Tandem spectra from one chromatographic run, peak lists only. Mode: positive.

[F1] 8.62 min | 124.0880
STRONG: 124.0865 124.0655 | WEAK: 123.0905 123.9527

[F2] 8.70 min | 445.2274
STRONG: 445.2335 443.3451 411.3566 427.3522 175.1032 191.1736 315.0913 319.2596 333.0601 113.0961

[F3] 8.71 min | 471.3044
STRONG: 471.3034 | WEAK: 453.4625 431.3828 191.1779 128.1176 469.3493 469.3064 313.2747 123.1162 469.3734

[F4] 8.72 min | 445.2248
STRONG: 443.3290 443.3801 443.4184 125.0986 425.3476 97.0957 223.1441 315.0716 427.3606 181.1187

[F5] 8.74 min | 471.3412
STRONG: 469.3295 469.3868 341.2126 261.0229 428.4221 453.4115 125.1430 229.1434 331.2427 139.1448

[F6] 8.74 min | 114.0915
STRONG: 89.3335

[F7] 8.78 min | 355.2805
STRONG: 355.2787 | WEAK: 181.1984 163.8197 114.0928

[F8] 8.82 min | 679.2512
STRONG: 365.1350 337.1019 366.1383 338.1037 | WEAK: 677.4723 676.4825 261.1034 663.4511 677.5480 365.0388

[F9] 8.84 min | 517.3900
STRONG: 517.3960 515.2952 235.1310 149.1019 515.4070 189.0827 497.4468 359.2723 135.1111 475.2915

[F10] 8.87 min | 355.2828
STRONG: 355.2780 111.1155 | WEAK: 191.1629 353.2696 233.1909 323.9367 258.2321 150.9593 222.0535

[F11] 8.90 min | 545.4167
STRONG: 261.1490 337.1020 263.2483 247.2334 235.1305 92.0432 94.0461 261.0457 155.1505 249.1572

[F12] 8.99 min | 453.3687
STRONG: 453.3658 393.3436 451.3598 203.1731 95.0800 213.1631 204.1853 163.0804 179.1589 394.3544

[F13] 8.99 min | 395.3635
STRONG: 395.3647 175.1493 393.3174 159.1177 145.0990 170.1013 91.0462 195.1227 241.1501 177.1423

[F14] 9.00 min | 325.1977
STRONG: 325.1949 323.1707 187.0666 227.0439 | WEAK: 279.9031

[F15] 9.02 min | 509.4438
STRONG: 123.0737 262.2570 489.3743 123.1206 225.1100 169.0877 263.2430 97.1076 149.1309 261.1094

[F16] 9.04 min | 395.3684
STRONG: 187.1456 275.2637 159.1179 393.2262 272.2422 191.1688 203.1799 313.2943 109.1007 173.1227

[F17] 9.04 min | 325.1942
STRONG: 325.1990 160.0829 323.1476 209.0757 | WEAK: 306.1826 323.1887

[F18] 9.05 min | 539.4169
STRONG: 439.0179 100.0779 255.1482 247.1025 520.4313 537.4064 330.2573 496.3076 177.0367 205.0901

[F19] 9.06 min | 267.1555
STRONG: 171.1000

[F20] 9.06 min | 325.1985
STRONG: 325.1992 93.0642 168.1018 98.0579 | WEAK: 307.2354

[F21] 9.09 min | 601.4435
STRONG: 317.1710 601.4420 318.1730 599.4601 365.1187 599.4006 411.3759 317.1208 320.2413 525.3929

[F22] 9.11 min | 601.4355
STRONG: 317.1676 411.3634 599.4872 319.2265 365.1365 598.4845 318.1806 599.4182 376.3094 580.3960

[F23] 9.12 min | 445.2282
STRONG: 445.2316 287.1111 111.1196 443.2968 259.0351 341.2680 367.3345 152.0353 238.0467 389.1746

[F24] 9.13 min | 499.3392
STRONG: 499.3424 496.4096 | WEAK: 497.4252 169.1478 323.2892 225.1856 497.2832 245.2209 243.1416 429.3107

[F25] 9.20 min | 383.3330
STRONG: 383.3284 257.2248 366.1904 85.1042 381.3354 242.2088 173.0964 297.2631 161.1375 261.2634

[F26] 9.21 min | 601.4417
STRONG: 411.3657 317.1698 601.4501 412.3755 319.1861 261.1141 365.1391 412.3185 197.0145 312.2019

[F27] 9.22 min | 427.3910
STRONG: 219.1844 219.2194 109.1018 189.1711 193.1917 207.1682 95.0844 215.1814 97.0966 217.2012

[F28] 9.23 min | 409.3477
STRONG: 81.0695 107.0395 109.1048 407.3353 145.1028 173.0888 95.0894 97.1087 367.3392 169.0924

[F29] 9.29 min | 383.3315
STRONG: 383.3267 107.0517 | WEAK: 170.0955 293.1349 243.1871 381.1950 177.1598 203.1659 381.3064 187.1461

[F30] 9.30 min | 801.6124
STRONG: 799.6099 799.5450 323.2600 799.6595 798.6380 228.1982 337.0946 483.3706 487.2684 229.1990

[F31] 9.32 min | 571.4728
STRONG: 411.3636 412.3683 | WEAK: 261.1350 221.1584 177.1706 201.1192 383.2318 393.3668 412.2865 254.2000

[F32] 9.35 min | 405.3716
STRONG: 405.3709 163.0780 181.1244 139.0754 335.2965 | WEAK: 265.1801 137.1372 355.8711 279.2236 349.2983

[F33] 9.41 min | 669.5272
STRONG: 669.5255 667.5367 667.4823 365.1364 | WEAK: 309.2809 666.4222 666.5695 396.2941 325.2081 352.2328

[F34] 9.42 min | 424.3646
STRONG: 180.9920 198.9918 97.0989 293.1068 367.1859 293.2231 237.0437 110.0747 181.9850 105.0687

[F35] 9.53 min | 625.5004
STRONG: 625.4980 | WEAK: 623.5228 623.4756 411.3555 623.5705 228.2090 153.1282 180.1426 238.1398 264.2486

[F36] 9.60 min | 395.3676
STRONG: 395.3649 145.1027 337.0745 376.2590 96.0904 201.1527 125.1331 149.1352 165.1638 221.2143

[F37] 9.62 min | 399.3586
STRONG: 399.3583 164.1479 135.1132 323.1755 151.1417 360.2020 123.0768 155.1844 231.1768 397.2771

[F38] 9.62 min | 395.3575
STRONG: 241.1860 337.1049 195.1175 93.0735 95.0703 301.2542 277.2915 269.2309 148.1192 199.1167

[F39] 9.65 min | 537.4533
STRONG: 537.4470 | WEAK: 226.1444 535.4250 282.2842 282.2615 299.2572 224.1754 140.1086 285.8239 219.2042

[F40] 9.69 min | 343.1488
STRONG: 163.0755 341.2586 105.0321 164.0804 341.3561 341.3974 301.0974 | WEAK: 341.2052

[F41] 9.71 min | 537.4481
STRONG: 537.4421 | WEAK: 310.0686 411.3528 325.1829 99.0754 227.0070 427.8145 535.1302 499.3405 108.0351

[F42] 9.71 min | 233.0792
STRONG: 233.0734 231.9672 233.1159 | WEAK: 233.3810

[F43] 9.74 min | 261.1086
STRONG: 261.1085

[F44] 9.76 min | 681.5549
STRONG: 681.5581 365.1329 337.0968 366.1386 679.5392 679.5101 338.1092 365.0717 309.2780 127.0347

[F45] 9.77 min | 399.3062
STRONG: 399.3083 397.3404 123.0423 323.2200 145.1068 261.2658 286.1211 256.2025 109.0980 351.1855

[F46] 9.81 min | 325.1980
STRONG: 325.1931 307.2410 323.1209 279.8956 243.8901 261.8521 305.2599 | WEAK: 256.8792 269.1200 261.8795

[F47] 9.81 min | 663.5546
STRONG: 663.5533 644.5436 133.0688 199.1274 554.3444 258.1774 | WEAK: 269.2325 263.2592 365.1227 271.2477

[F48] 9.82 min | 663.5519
STRONG: 663.5490 661.5345 | WEAK: 349.2467 377.2462 131.0961 441.2982 281.2393 227.1901 322.1916 397.2170

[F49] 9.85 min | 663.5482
STRONG: 663.5428 125.1281 | WEAK: 661.5901 311.2904 333.2527 255.2326 215.1230 660.5722 325.1670 625.4775

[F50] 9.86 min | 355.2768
STRONG: 222.0573 284.1677 338.3049 353.0004 179.1418 353.2466 353.2834

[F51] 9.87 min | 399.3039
STRONG: 338.0931 97.1046 397.2848 203.1700 95.0749 81.0689 113.1346 162.1247 144.0618 321.3015

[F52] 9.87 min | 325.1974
STRONG: 325.1940 289.2849 267.1311 | WEAK: 307.1963 243.8875 269.1369

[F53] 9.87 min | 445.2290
STRONG: 445.2266 443.3435 443.3140 389.1687 333.1007 315.0968 259.0344 127.0623 179.1653 344.1574

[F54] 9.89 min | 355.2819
STRONG: 355.2805 | WEAK: 222.0576 272.9586 353.2637 352.3315

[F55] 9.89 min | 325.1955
STRONG: 325.1958 261.9161 267.1522 284.9235 | WEAK: 249.1564 160.0832 255.1741 323.1049 200.0217

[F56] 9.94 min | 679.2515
STRONG: 365.1358 337.1007 366.1405 338.1051 | WEAK: 365.0549 366.1001 336.9272 339.1035 540.9003 364.8149

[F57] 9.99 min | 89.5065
STRONG: 87.0034 | WEAK: 88.0023 86.0038 86.9584 87.9863 77.9890 78.0472

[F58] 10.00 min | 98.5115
STRONG: 97.0111 87.0092 95.9901 86.9965 88.9495 83.9232 89.9402

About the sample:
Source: Homo sapiens
Instrument: maXis
Sample: treatment: decomposition of donor body outdoors; extract: 80% methanol; clinical group: deceased; method: reverse phase C18, positive ESI, maXis II; material: skin swab
Data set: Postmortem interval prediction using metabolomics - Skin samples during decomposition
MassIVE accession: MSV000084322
